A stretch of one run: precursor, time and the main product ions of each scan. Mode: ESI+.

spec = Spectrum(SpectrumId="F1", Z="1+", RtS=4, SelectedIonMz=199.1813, mzs=[75.1007, 83.0867, 97.1023, 100.0772, 106.8768, 111.1179, 113.9651, 114.0566, 126.9734, 128.1449, 131.9759, 149.9862, 155.0714, 199.1803], intensities=[8, 13, 9, 70, 6, 6, 9, 29, 11, 9, 34, 14, 11, 100])

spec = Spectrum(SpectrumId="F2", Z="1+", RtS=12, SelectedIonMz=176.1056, mzs=[82.0531, 83.0617, 87.0452, 88.0227, 94.0541, 95.0619, 108.0698, 116.0724, 120.0563, 121.1027, 134.0731, 135.0793, 150.0548, 176.1055], intensities=[65, 21, 8, 10, 19, 35, 19, 6, 8, 7, 46, 100, 58, 90])

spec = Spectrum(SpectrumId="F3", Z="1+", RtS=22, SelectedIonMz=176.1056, mzs=[82.0531, 83.0613, 87.0452, 88.0230, 93.0458, 94.0537, 95.0619, 108.0698, 116.0716, 120.0570, 134.0715, 135.0795, 150.0552, 176.1059], intensities=[46, 14, 6, 21, 10, 11, 23, 23, 7, 8, 51, 100, 38, 81])

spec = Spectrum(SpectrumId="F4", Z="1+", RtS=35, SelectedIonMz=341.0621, mzs=[77.1017, 79.9741, 85.0296, 99.0815, 105.0715, 117.0912, 127.0406, 147.0457, 148.0490, 163.0407, 163.0972, 180.0632], intensities=[6, 5, 7, 8, 6, 100, 8, 13, 8, 8, 8, 40])

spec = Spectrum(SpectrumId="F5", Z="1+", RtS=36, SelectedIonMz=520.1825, mzs=[103.0553, 120.0810, 121.0846, 131.0508, 145.0301, 149.0611, 163.0389, 166.0862, 167.0902, 177.0571], intensities=[2, 100, 10, 2, 2, 3, 22, 80, 11, 1])

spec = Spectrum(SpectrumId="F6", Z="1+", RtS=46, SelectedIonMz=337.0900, mzs=[85.0296, 90.0543, 97.0298, 105.0193, 119.0503, 127.0403, 134.0318, 147.0440, 163.0405, 173.0414, 177.0562, 190.8345, 266.3112, 268.1721], intensities=[6, 4, 3, 6, 7, 6, 3, 100, 4, 4, 5, 3, 3, 3])

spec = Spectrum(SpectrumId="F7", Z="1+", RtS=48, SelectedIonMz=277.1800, mzs=[87.0446, 88.0487, 130.0874, 149.0254, 158.0833, 158.9978, 163.0407, 172.0968, 173.0833, 173.1028, 197.9864, 213.9240, 232.1200, 253.9801], intensities=[59, 4, 2, 8, 4, 2, 2, 100, 2, 10, 3, 3, 2, 1])

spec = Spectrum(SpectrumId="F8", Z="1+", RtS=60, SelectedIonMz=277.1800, mzs=[87.0446, 88.0486, 130.0873, 149.0250, 155.0716, 158.0830, 163.0390, 172.0967, 173.0863, 173.1000, 185.0156, 208.9921, 213.9257, 267.0420], intensities=[61, 2, 2, 6, 2, 5, 14, 100, 2, 11, 2, 4, 2, 4])

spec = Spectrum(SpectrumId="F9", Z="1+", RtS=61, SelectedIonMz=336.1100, mzs=[79.0995, 83.0502, 136.0773, 163.0392, 176.1715, 230.8534, 313.3850, 329.9782, 336.1053], intensities=[4, 4, 6, 33, 4, 5, 4, 4, 100])

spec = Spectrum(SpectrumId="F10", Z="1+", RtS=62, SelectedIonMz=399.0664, mzs=[85.0296, 90.9779, 129.0562, 145.0291, 147.0666, 163.0389, 164.0438, 201.0167, 225.0134, 260.0942, 267.0283, 284.9905, 381.0630, 399.0676], intensities=[6, 13, 5, 5, 5, 100, 7, 5, 58, 5, 16, 12, 15, 46])

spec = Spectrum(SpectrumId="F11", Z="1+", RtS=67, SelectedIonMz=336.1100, mzs=[83.0506, 111.0451, 135.0456, 136.0770, 139.0407, 163.0411, 180.9254, 279.7482], intensities=[29, 17, 8, 31, 9, 100, 7, 8])

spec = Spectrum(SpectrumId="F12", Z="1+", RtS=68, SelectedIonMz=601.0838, mzs=[92.0012, 117.0287, 145.0291, 158.9090, 163.0388, 164.0432, 234.9715, 252.9819, 303.0000, 330.9949, 336.9834, 409.0205, 427.0387], intensities=[3, 4, 4, 4, 100, 10, 4, 13, 15, 8, 4, 29, 6])

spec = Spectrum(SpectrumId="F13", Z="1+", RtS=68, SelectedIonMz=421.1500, mzs=[85.0784, 137.0483, 145.0303, 153.0563, 163.0390, 167.9539, 181.0393, 196.0603, 197.0657, 224.0552, 225.0600, 242.0660, 261.2358, 377.0775], intensities=[2, 4, 2, 3, 56, 2, 12, 59, 5, 100, 14, 15, 2, 5])

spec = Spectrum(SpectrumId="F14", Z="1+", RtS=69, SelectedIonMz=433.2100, mzs=[83.0505, 111.0444, 127.0771, 129.0564, 155.0702, 156.0759, 163.0409, 173.0808, 217.1070, 218.1136, 272.1160, 389.1807, 390.1871, 433.2066], intensities=[8, 13, 5, 6, 100, 10, 7, 25, 15, 2, 2, 10, 2, 42])

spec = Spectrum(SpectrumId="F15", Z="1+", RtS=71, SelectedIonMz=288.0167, mzs=[150.9936, 158.9760, 163.0411, 176.9870, 181.9898, 200.0037, 200.9844, 218.9985, 224.0039, 242.0114, 249.0280, 265.0044, 267.0382, 285.0536], intensities=[16, 29, 28, 17, 63, 16, 100, 16, 22, 21, 23, 15, 22, 16])

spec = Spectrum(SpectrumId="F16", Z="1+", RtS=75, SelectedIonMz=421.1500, mzs=[123.0460, 137.0484, 153.0562, 163.0406, 181.0396, 196.0605, 197.0664, 224.0553, 225.0592, 242.0698, 243.0707, 248.0823, 323.1503, 375.2933], intensities=[2, 4, 5, 4, 14, 63, 7, 100, 13, 18, 2, 2, 2, 2])

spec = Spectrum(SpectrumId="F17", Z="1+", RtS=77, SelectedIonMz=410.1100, mzs=[85.0022, 93.8801, 100.8499, 248.0552, 410.1050], intensities=[10, 9, 8, 34, 100])

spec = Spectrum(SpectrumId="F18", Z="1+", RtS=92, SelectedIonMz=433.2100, mzs=[83.0504, 111.0457, 129.0562, 155.0702, 156.0737, 163.0411, 173.0807, 198.0234, 208.0626, 217.1072, 237.1148, 261.1374, 389.1790, 433.2065], intensities=[7, 11, 6, 100, 9, 6, 24, 3, 2, 16, 2, 2, 8, 35])

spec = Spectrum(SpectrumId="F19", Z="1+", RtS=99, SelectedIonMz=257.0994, mzs=[87.0452, 89.0611, 91.8769, 95.0512, 102.0927, 149.9917, 163.0389, 170.0380, 215.0418, 231.0195, 234.9704, 234.9936, 249.0298, 257.0997], intensities=[4, 3, 3, 4, 3, 3, 43, 5, 4, 5, 3, 11, 10, 100])

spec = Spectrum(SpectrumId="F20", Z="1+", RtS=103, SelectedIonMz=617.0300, mzs=[131.0030, 145.0298, 150.9933, 158.9982, 163.0388, 177.0094, 177.0564, 190.9895, 209.0009, 237.0108, 255.0213, 264.9908, 283.0012, 454.9969], intensities=[10, 11, 27, 7, 100, 21, 10, 7, 9, 50, 8, 23, 19, 63])

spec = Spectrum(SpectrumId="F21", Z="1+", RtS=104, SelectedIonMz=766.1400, mzs=[145.0299, 163.0393, 177.0567, 185.0420, 203.0547, 221.8388, 231.0144, 231.0476, 254.9115, 380.0975, 396.0905, 397.1013, 410.1159, 551.1094], intensities=[7, 30, 14, 100, 8, 4, 18, 56, 4, 6, 86, 15, 4, 4])

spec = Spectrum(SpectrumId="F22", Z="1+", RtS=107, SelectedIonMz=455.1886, mzs=[135.0459, 138.0235, 145.0302, 160.0843, 163.0389, 164.0442, 172.0991, 177.0570, 234.9715, 237.0096, 240.0877, 255.0213, 273.0312, 455.1887], intensities=[1, 1, 3, 1, 13, 2, 4, 3, 1, 1, 3, 1, 1, 100])

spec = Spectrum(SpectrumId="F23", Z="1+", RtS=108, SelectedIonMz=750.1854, mzs=[145.0304, 163.0389, 177.0546, 178.0602, 185.0419, 186.0475, 203.0526, 231.0512, 377.0845, 379.0894, 380.0956, 381.1056, 396.0898, 397.0959], intensities=[32, 33, 86, 5, 83, 6, 26, 59, 24, 8, 50, 16, 100, 22])

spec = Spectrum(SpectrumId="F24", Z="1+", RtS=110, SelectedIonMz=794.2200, mzs=[145.0299, 166.0520, 177.0573, 185.0420, 191.0567, 194.0472, 196.0634, 203.0553, 224.0552, 231.0511, 242.0698, 291.9927, 426.1006, 427.1111], intensities=[14, 13, 39, 53, 6, 12, 30, 13, 50, 32, 23, 4, 100, 14])

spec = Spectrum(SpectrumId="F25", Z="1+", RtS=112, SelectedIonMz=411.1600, mzs=[90.9779, 145.0302, 177.0575, 185.0448, 188.0945, 203.0561, 204.0592, 231.1029, 239.0335, 248.0557, 249.0591, 251.0934, 266.9870, 281.0450], intensities=[8, 21, 91, 20, 7, 100, 7, 28, 52, 16, 9, 6, 6, 21])

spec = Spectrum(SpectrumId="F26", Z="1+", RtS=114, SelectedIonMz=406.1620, mzs=[85.0298, 131.0857, 145.0303, 162.0244, 177.0546, 180.0654, 191.1066, 199.0366, 208.0604, 209.0641, 209.1170, 226.0718, 227.1277, 259.1110], intensities=[14, 22, 12, 14, 25, 13, 21, 27, 100, 31, 59, 14, 18, 65])

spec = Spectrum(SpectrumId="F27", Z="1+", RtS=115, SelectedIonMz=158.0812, mzs=[86.0616, 87.0457, 90.9493, 97.0092, 106.9936, 113.9655, 125.0044, 125.9629, 128.9527, 131.9762, 135.9474, 146.9635, 153.9582, 158.0836], intensities=[33, 13, 11, 23, 21, 18, 59, 11, 40, 11, 20, 31, 18, 100])

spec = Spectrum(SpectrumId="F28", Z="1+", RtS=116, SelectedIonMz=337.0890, mzs=[85.0294, 119.0503, 121.8475, 145.0294, 147.0459, 163.0387, 175.0384, 177.0574, 185.0425, 249.0434, 270.9811, 298.0273, 316.0392, 337.0889], intensities=[3, 3, 2, 2, 36, 28, 8, 12, 17, 3, 4, 4, 2, 100])

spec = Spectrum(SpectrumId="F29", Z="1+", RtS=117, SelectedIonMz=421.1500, mzs=[85.0289, 137.0471, 153.0542, 164.0340, 168.0653, 179.0574, 181.0368, 196.0603, 197.0638, 224.0552, 225.0589, 242.0656, 243.0686, 378.1155], intensities=[2, 7, 7, 2, 2, 3, 14, 69, 8, 100, 16, 17, 3, 2])

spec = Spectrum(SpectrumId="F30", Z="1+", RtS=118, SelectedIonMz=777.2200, mzs=[166.0499, 178.0498, 181.0370, 194.0449, 195.0484, 196.0603, 197.0665, 208.0603, 212.0553, 224.0348, 224.0552, 225.0591, 226.0747, 242.0656], intensities=[60, 40, 11, 63, 9, 74, 8, 21, 26, 5, 100, 9, 8, 32])

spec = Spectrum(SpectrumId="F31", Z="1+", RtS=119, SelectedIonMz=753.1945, mzs=[185.0421, 218.0426, 231.0512, 296.0655, 380.0268, 380.0949, 381.0984, 382.1070, 396.0934], intensities=[11, 8, 3, 1, 3, 100, 19, 2, 5])

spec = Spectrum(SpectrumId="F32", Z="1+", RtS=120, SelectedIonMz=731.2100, mzs=[122.0616, 150.0549, 166.0499, 178.0498, 179.0533, 194.0447, 195.0506, 196.0604, 197.0636, 212.0554], intensities=[1, 11, 14, 100, 10, 14, 1, 32, 3, 6])

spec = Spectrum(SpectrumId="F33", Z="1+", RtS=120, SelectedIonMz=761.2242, mzs=[150.0569, 166.0498, 178.0498, 179.0531, 180.0658, 194.0447, 196.0604, 197.0638, 208.0603, 209.0634, 212.0554, 224.0553, 226.0707, 242.0654], intensities=[9, 15, 100, 11, 6, 18, 39, 4, 68, 8, 6, 20, 15, 4])

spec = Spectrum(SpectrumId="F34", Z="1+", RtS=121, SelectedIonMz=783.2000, mzs=[185.0420, 203.0555, 218.0458, 231.0475, 248.0525, 380.0947, 381.0980, 409.1830, 410.1053, 411.1239, 411.1637, 411.2046, 426.1000, 443.0177], intensities=[35, 9, 10, 15, 15, 100, 21, 15, 88, 19, 7, 37, 32, 7])

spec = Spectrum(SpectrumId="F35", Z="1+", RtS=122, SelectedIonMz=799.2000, mzs=[166.0502, 185.0420, 186.0486, 191.0552, 203.0524, 209.9880, 231.0474, 239.9990, 266.9866, 396.0898, 426.1003, 427.0193, 427.1029, 494.0357], intensities=[5, 80, 7, 15, 16, 6, 43, 4, 6, 13, 100, 4, 22, 4])

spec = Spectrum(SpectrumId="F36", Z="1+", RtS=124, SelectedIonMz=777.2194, mzs=[137.0470, 153.0541, 166.0498, 167.0533, 181.0368, 194.0447, 195.0481, 196.0603, 197.0638, 212.0551, 213.0586, 224.0551, 225.0589, 242.0655], intensities=[5, 5, 90, 8, 12, 100, 11, 62, 7, 40, 4, 100, 12, 25])

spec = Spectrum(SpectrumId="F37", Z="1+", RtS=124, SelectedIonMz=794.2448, mzs=[137.0485, 153.0548, 166.0497, 181.0369, 194.0446, 195.0518, 196.0603, 197.0633, 212.0551, 224.0551, 225.0589, 242.0656, 243.0688, 426.1074], intensities=[2, 4, 17, 10, 18, 2, 58, 6, 11, 100, 13, 57, 7, 2])

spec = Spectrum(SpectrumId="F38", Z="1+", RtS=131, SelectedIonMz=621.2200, mzs=[177.0559, 185.0444, 203.0560, 232.0741, 233.0811, 287.0546, 288.0625, 299.0601, 329.0695, 358.0956, 411.1418, 423.1679, 425.1867, 621.2161], intensities=[6, 7, 6, 44, 15, 22, 5, 5, 7, 4, 6, 5, 4, 100])

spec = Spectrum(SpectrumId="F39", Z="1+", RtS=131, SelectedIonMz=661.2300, mzs=[177.0567, 487.2140, 488.2310, 602.1273, 609.1683, 661.2309], intensities=[3, 29, 4, 3, 2, 100])

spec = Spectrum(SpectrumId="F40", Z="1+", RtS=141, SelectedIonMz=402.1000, mzs=[91.0556, 95.0506, 110.0603, 145.0304, 166.0498, 167.0557, 177.0547, 178.0524, 193.0862, 194.0200, 194.0448, 195.0482, 201.0576, 212.0586], intensities=[3, 4, 8, 4, 35, 4, 16, 8, 5, 4, 100, 13, 3, 3])

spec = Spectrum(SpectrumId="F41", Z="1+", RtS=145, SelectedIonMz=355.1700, mzs=[84.0819, 85.0297, 123.8833, 127.0403, 137.0611, 147.0455, 163.0391, 166.0498, 195.0558, 201.0387, 202.1093, 203.0540, 308.9040, 355.1725], intensities=[1, 4, 1, 1, 2, 4, 13, 17, 4, 3, 2, 2, 1, 100])

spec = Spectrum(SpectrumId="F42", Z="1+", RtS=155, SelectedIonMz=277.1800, mzs=[86.0616, 87.0446, 111.0457, 149.0252, 155.0724, 158.0832, 172.0761, 172.0967, 173.0832, 173.1023, 202.1105, 232.1219, 261.1331, 262.1411], intensities=[3, 51, 3, 3, 18, 9, 3, 100, 12, 9, 3, 2, 30, 3])

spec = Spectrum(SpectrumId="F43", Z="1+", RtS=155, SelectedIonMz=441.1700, mzs=[81.0344, 87.0455, 109.0298, 127.0391, 213.0408, 287.0414, 288.0432, 289.0579, 355.1751, 397.1830, 398.1930, 423.1703, 434.8873, 441.1713], intensities=[6, 5, 10, 24, 4, 17, 4, 14, 4, 48, 12, 9, 4, 100])

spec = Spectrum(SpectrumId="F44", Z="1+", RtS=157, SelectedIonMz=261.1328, mzs=[83.0504, 87.0454, 89.0610, 111.0455, 113.0612, 127.0755, 129.0561, 155.0701, 156.0756, 158.0811, 172.0968, 173.0808, 217.1102, 261.1326], intensities=[11, 11, 7, 18, 6, 9, 6, 100, 8, 49, 11, 43, 6, 49])

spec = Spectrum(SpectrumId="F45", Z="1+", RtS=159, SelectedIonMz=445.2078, mzs=[81.0345, 93.0710, 121.0663, 207.1376, 261.1534, 289.1425, 290.1491, 307.1533, 308.1617, 325.1688, 335.1552, 353.1613, 427.1956, 428.1981], intensities=[7, 8, 9, 33, 25, 53, 7, 40, 7, 20, 21, 7, 100, 28])

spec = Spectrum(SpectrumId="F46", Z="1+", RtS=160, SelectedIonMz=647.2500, mzs=[158.0813, 299.0595, 329.0713, 331.1055, 358.9851, 375.9939, 377.0000, 386.0935, 413.0935, 440.1054, 503.0371, 587.2396, 629.2486, 647.2512], intensities=[21, 6, 7, 5, 10, 2, 5, 5, 3, 5, 8, 3, 3, 100])

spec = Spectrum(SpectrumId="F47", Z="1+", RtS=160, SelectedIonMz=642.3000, mzs=[207.1412, 209.0832, 261.1482, 289.1429, 307.1538, 308.1627, 317.1433, 325.1655, 335.1495, 353.1655, 427.1959, 428.2006, 445.2075, 446.2187], intensities=[12, 5, 12, 18, 18, 6, 3, 12, 14, 9, 100, 28, 19, 8])

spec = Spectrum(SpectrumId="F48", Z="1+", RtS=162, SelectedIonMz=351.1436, mzs=[84.0820, 85.0298, 91.0553, 95.0867, 109.1024, 119.0868, 121.0661, 135.0459, 151.0409, 177.0571, 317.0700, 335.2749, 341.0745, 351.1433], intensities=[8, 26, 6, 15, 14, 7, 8, 7, 27, 22, 19, 30, 9, 100])

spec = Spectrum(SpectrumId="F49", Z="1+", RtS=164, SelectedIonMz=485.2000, mzs=[81.0710, 84.0820, 85.0297, 87.0452, 163.0403, 172.0965, 186.1149, 249.1133, 254.1028, 259.0805, 268.1195, 323.1464, 347.1884, 485.1989], intensities=[1, 1, 1, 1, 1, 4, 1, 2, 1, 1, 1, 7, 1, 100])

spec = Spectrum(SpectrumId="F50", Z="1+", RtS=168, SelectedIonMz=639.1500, mzs=[85.0297, 299.0552, 303.0549, 315.0503, 316.0604, 331.0259, 331.0454, 331.0809, 332.0844, 373.0363, 395.0837, 413.0860, 431.0972, 449.1086], intensities=[4, 8, 3, 5, 3, 4, 6, 100, 22, 5, 8, 11, 12, 6])

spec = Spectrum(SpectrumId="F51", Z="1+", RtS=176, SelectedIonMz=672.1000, mzs=[373.0060, 382.9853, 398.9882, 400.9970, 412.9952, 414.0016, 419.0049, 428.9991, 439.0117, 457.0224, 467.0057, 468.0190, 485.0169, 503.0304], intensities=[22, 100, 21, 34, 32, 34, 60, 22, 57, 40, 40, 21, 61, 40])

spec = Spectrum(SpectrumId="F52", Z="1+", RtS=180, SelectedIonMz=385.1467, mzs=[81.0710, 84.0820, 85.0295, 123.1180, 137.0612, 201.0567, 202.1091, 238.1463, 276.1634, 290.1427, 299.1498, 341.1573, 342.1637, 385.1461], intensities=[2, 3, 3, 4, 11, 3, 3, 2, 2, 3, 4, 26, 2, 100])

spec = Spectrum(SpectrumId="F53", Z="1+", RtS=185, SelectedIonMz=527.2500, mzs=[243.0516, 245.0670, 261.1859, 263.2011, 275.2049, 279.1941, 287.0371, 288.0442, 289.0527, 290.0558, 349.2407, 483.2566, 484.2663, 527.2462], intensities=[9, 11, 4, 7, 10, 19, 53, 8, 90, 13, 4, 15, 3, 100])

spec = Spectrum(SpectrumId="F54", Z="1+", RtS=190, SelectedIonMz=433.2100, mzs=[83.0506, 111.0456, 125.0976, 129.0562, 155.0702, 156.0735, 173.0808, 199.0421, 217.1068, 333.1339, 349.1264, 381.1554, 389.1801, 433.2058], intensities=[7, 13, 6, 6, 100, 10, 24, 13, 15, 15, 7, 14, 8, 31])

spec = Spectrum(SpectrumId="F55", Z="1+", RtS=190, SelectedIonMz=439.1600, mzs=[85.0298, 114.0024, 121.1029, 127.0405, 202.1110, 265.1411, 266.1472, 395.1740, 439.1570], intensities=[1, 1, 2, 1, 2, 15, 2, 1, 100])

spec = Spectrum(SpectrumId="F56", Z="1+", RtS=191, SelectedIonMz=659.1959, mzs=[152.0718, 153.0196, 270.0547, 315.0504, 316.0606, 329.0652, 330.0726, 331.0445, 331.0810, 332.0844, 333.0921, 497.1460, 498.1500], intensities=[2, 3, 2, 5, 3, 9, 1, 5, 100, 19, 3, 26, 10])

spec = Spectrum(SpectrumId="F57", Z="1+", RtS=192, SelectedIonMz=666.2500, mzs=[85.0300, 147.0669, 148.0698, 169.0497, 177.0572, 192.0653, 234.0759, 336.1104, 337.1129, 342.6629, 483.0323, 521.3041, 533.3732, 666.2516], intensities=[3, 4, 3, 11, 3, 8, 4, 10, 3, 3, 3, 3, 3, 100])

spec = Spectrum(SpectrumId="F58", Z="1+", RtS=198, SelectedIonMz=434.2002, mzs=[125.0979, 135.0441, 151.0390, 155.0702, 156.0759, 169.0519, 173.0807, 189.1122, 199.0389, 333.1335, 349.1283, 351.1437, 381.1539, 383.1709], intensities=[16, 18, 36, 72, 14, 17, 18, 12, 28, 30, 17, 100, 16, 15])

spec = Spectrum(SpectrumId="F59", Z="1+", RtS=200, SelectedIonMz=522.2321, mzs=[81.0708, 85.0297, 121.0665, 148.0535, 149.0614, 162.0328, 177.0572, 181.0873, 191.0700, 192.0777, 209.0837, 237.0755, 238.0789, 353.1636], intensities=[6, 4, 8, 9, 12, 4, 14, 7, 24, 4, 12, 100, 14, 11])

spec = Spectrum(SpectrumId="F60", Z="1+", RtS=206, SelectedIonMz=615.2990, mzs=[81.0711, 185.0438, 280.1403, 291.1986, 339.0532, 451.2268, 452.0961, 453.0871, 469.2457, 551.2895, 569.2922, 570.2978, 601.0202, 615.2986], intensities=[5, 4, 4, 5, 4, 22, 3, 5, 10, 4, 74, 26, 4, 100])

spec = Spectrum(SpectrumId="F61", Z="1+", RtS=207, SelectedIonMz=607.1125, mzs=[85.0295, 127.0401, 299.0607, 315.0551, 316.0614, 331.0453, 331.0811, 332.0835, 367.0858, 395.0817, 413.0933, 427.1089, 527.1656, 528.8502], intensities=[2, 1, 5, 11, 5, 5, 100, 21, 2, 5, 2, 2, 6, 1])

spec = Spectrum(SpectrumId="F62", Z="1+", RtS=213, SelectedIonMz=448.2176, mzs=[93.0710, 95.0138, 111.0453, 133.0663, 155.0702, 173.0830, 187.1137, 217.1082, 237.1526, 287.0604, 299.0601, 380.0901, 381.1587, 433.2069], intensities=[10, 9, 11, 24, 98, 19, 17, 12, 20, 22, 17, 15, 9, 100])

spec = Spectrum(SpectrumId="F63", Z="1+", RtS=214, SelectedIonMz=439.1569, mzs=[81.0711, 85.9891, 116.1085, 181.1339, 265.1459, 269.1077, 353.1630, 423.1617], intensities=[43, 20, 21, 25, 100, 27, 31, 28])

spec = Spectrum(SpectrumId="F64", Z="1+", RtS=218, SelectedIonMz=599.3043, mzs=[81.0712, 259.0826, 364.7590, 371.7950, 437.2594, 453.2176, 461.9073, 501.2365, 515.2110, 516.2106, 599.3035], intensities=[1, 3, 1, 1, 4, 1, 1, 4, 15, 5, 100])

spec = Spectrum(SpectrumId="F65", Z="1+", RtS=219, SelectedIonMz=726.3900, mzs=[81.0713, 93.0713, 95.0867, 119.0871, 133.1028, 135.1182, 149.1344, 159.1191, 177.1281, 255.1630, 269.1745, 275.2010, 349.2366, 367.2526], intensities=[26, 17, 14, 16, 22, 16, 15, 25, 28, 38, 100, 29, 40, 13])

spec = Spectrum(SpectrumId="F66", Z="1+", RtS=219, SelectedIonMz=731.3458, mzs=[169.1172, 181.1961, 183.8366, 543.6398, 569.3062, 649.6531, 731.3462], intensities=[2, 2, 2, 2, 12, 2, 100])

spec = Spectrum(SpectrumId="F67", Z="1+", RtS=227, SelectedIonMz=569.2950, mzs=[85.0292, 117.0471, 159.8665, 309.9999, 471.2287, 569.2922], intensities=[3, 2, 3, 3, 13, 100])

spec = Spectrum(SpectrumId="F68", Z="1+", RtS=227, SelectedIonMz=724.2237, mzs=[120.0810, 176.1069, 188.1070, 222.1124, 234.1122, 235.1157, 299.0545, 315.0490, 327.0495, 329.0647, 395.0770, 413.0863, 462.1186, 516.1288], intensities=[18, 34, 17, 17, 100, 18, 46, 21, 22, 23, 21, 37, 24, 17])

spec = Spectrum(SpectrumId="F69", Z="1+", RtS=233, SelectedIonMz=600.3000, mzs=[81.0704, 168.0840, 231.0437, 270.1027, 275.2003, 282.1519, 283.1555, 350.2145, 368.2260, 384.1707, 385.1758, 453.2415, 454.2450, 455.2429], intensities=[6, 12, 6, 16, 11, 38, 8, 12, 12, 32, 14, 100, 30, 8])

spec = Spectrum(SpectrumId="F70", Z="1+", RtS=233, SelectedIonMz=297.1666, mzs=[81.0712, 87.0452, 95.0866, 103.0767, 123.0823, 129.8617, 133.0656, 134.1541, 172.0208, 198.2473, 204.9367, 232.9314, 250.9419], intensities=[27, 33, 24, 39, 25, 19, 26, 21, 19, 28, 21, 84, 100])

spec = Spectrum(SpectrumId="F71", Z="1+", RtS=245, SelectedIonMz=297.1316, mzs=[89.0607, 103.0767, 105.0711, 107.0866, 111.0451, 123.1179, 133.0649, 134.0700, 151.0769, 225.1125, 232.9313, 250.9401, 251.1289, 297.1307], intensities=[1, 2, 2, 1, 1, 3, 47, 6, 1, 2, 5, 2, 5, 100])

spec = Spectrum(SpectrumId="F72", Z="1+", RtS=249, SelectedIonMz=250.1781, mzs=[86.0612, 87.0457, 104.1082, 111.0453, 173.0824, 192.1490, 193.0640, 217.1098, 226.9576, 229.0551, 229.0768, 234.1241, 239.8978, 250.1819], intensities=[4, 2, 4, 3, 5, 3, 3, 5, 3, 5, 4, 3, 3, 100])

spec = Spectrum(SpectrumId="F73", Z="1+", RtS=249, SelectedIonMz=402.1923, mzs=[95.0865, 99.9785, 107.0500, 116.9805, 121.0664, 137.0338, 177.0572, 202.1082, 213.0798, 219.2715, 324.1654, 342.1758, 356.1854, 357.1911], intensities=[5, 4, 6, 4, 17, 4, 9, 4, 5, 4, 24, 22, 100, 35])

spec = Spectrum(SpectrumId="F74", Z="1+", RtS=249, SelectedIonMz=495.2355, mzs=[81.0712, 111.0445, 137.0597, 203.1794, 231.1741, 249.1848, 277.1796, 278.1830, 287.0584, 295.1898, 296.1992, 351.2162, 352.2274, 383.2426], intensities=[10, 19, 100, 16, 22, 19, 98, 23, 11, 37, 9, 65, 16, 19])

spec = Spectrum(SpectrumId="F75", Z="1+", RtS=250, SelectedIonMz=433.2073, mzs=[83.0506, 111.0443, 127.0771, 129.0561, 155.0702, 156.0737, 173.0809, 193.1254, 217.1069, 218.1129, 261.1360, 356.1848, 389.1886, 433.2065], intensities=[5, 14, 4, 6, 100, 11, 23, 6, 17, 2, 3, 13, 7, 37])

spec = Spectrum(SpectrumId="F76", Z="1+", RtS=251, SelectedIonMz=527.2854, mzs=[81.0714, 93.0714, 97.0299, 105.0714, 107.0871, 125.0977, 133.1029, 273.1893, 275.1996, 291.1950, 292.2046, 331.0871, 349.2361, 365.2319], intensities=[27, 28, 26, 25, 26, 24, 39, 29, 65, 100, 25, 47, 55, 36])

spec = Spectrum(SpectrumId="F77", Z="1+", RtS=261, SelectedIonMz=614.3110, mzs=[168.0842, 231.0460, 270.1036, 271.1110, 275.2055, 296.1677, 297.1761, 382.2480, 398.1858, 399.1926, 467.2572, 468.2595, 539.2809, 569.2733], intensities=[15, 7, 15, 7, 12, 38, 8, 10, 23, 14, 100, 31, 17, 9])

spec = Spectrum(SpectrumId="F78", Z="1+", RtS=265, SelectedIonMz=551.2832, mzs=[121.0660, 169.8624, 184.0760, 185.0442, 203.0555, 259.0831, 372.3441, 389.2325, 390.2376, 423.9677, 551.2823], intensities=[1, 1, 4, 1, 1, 1, 1, 5, 1, 1, 100])

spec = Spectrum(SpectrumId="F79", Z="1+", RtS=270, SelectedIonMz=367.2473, mzs=[81.0712, 90.9777, 91.0554, 93.0709, 95.0867, 97.0660, 105.0710, 109.0659, 131.0866, 133.1031, 147.1181, 275.2000, 333.2034, 367.2459], intensities=[32, 19, 8, 8, 18, 8, 19, 10, 7, 19, 11, 37, 43, 100])

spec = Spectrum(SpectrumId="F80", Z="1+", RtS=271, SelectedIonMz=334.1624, mzs=[81.0710, 87.0451, 90.9777, 107.0868, 123.1183, 202.1079, 262.1456, 263.1460, 290.1724, 291.1806], intensities=[3, 4, 2, 2, 4, 2, 15, 3, 100, 19])

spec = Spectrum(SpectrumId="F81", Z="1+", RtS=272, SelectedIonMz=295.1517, mzs=[81.0710, 87.0453, 90.9780, 109.1028, 123.1183, 133.0649, 149.0245, 158.9654, 172.0993, 175.8051, 232.9276, 250.9423, 254.1025, 263.1272], intensities=[7, 28, 33, 9, 9, 100, 12, 12, 28, 7, 47, 35, 8, 12])

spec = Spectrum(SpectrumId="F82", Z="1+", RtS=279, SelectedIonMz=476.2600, mzs=[81.0343, 81.0709, 83.0505, 85.0297, 111.0454, 129.0562, 133.0648, 134.0683, 141.9362, 151.0770, 279.1228, 297.1328, 298.1364, 362.3051], intensities=[3, 1, 5, 1, 4, 5, 100, 11, 1, 2, 9, 35, 9, 1])

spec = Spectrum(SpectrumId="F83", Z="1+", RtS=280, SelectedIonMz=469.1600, mzs=[81.0713, 105.0720, 133.0662, 242.8541, 267.8419], intensities=[53, 63, 100, 68, 72])

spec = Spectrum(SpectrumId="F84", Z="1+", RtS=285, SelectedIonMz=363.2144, mzs=[81.0711, 90.9780, 96.0822, 137.0589, 235.1327, 291.1965, 363.2140], intensities=[1, 1, 2, 1, 1, 1, 100])

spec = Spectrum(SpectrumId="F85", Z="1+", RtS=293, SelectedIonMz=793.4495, mzs=[135.0804, 279.1241, 303.1256, 379.2450, 380.2491, 437.1933, 438.1967, 439.2005], intensities=[3, 1, 1, 11, 3, 100, 29, 3])

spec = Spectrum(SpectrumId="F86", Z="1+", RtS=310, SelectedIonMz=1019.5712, mzs=[195.0029, 311.2577, 335.2627, 505.2534, 506.2649, 537.1855, 537.2247, 537.3033, 538.3067, 539.3178], intensities=[33, 5, 2, 11, 2, 3, 3, 100, 33, 3])

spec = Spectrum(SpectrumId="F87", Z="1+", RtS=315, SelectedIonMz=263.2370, mzs=[79.0549, 81.0705, 93.0703, 95.0860, 107.0859, 109.1015, 119.0857, 121.1014, 123.1170, 133.1013, 135.1169, 147.1168, 161.1346, 245.2264], intensities=[22, 97, 35, 100, 26, 76, 28, 36, 38, 29, 24, 25, 23, 57])

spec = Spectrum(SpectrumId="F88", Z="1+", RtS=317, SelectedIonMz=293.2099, mzs=[81.0705, 93.0703, 95.0860, 105.0703, 107.0859, 109.0652, 109.1028, 119.0872, 121.1014, 133.1013, 135.1170, 275.2003, 277.2161, 293.2089], intensities=[40, 21, 28, 17, 21, 16, 17, 19, 22, 20, 21, 41, 26, 100])

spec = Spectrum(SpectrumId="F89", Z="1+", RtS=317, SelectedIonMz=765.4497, mzs=[79.0556, 81.0705, 176.9950, 184.0737, 194.9787, 195.0029, 487.2245, 519.2905, 575.5103, 576.5201, 593.4525, 594.4688, 595.4806, 765.4402], intensities=[3, 6, 4, 6, 3, 100, 5, 5, 4, 4, 8, 3, 4, 34])

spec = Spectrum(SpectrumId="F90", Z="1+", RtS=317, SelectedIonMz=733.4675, mzs=[137.0601, 177.0888, 184.0736, 204.1120, 243.1392, 247.1346, 277.1847, 301.1776, 302.1806, 367.2309, 409.2352, 491.3211, 521.3246, 733.4656], intensities=[6, 7, 6, 21, 5, 5, 4, 33, 7, 5, 9, 4, 9, 100])

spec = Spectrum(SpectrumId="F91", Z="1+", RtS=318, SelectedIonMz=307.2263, mzs=[81.0704, 93.0704, 95.0860, 105.0702, 107.0858, 109.1016, 119.0857, 121.1013, 133.1013, 145.1012, 147.1188, 159.1168, 275.2004, 307.2308], intensities=[100, 68, 64, 59, 61, 47, 82, 90, 82, 48, 47, 46, 96, 66])

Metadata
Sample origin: Zea mays
MS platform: Q-Exactive
Method: Q-Exactive LC-MS/MS
Health: healthy
Study: 3D-Maize I
Accession: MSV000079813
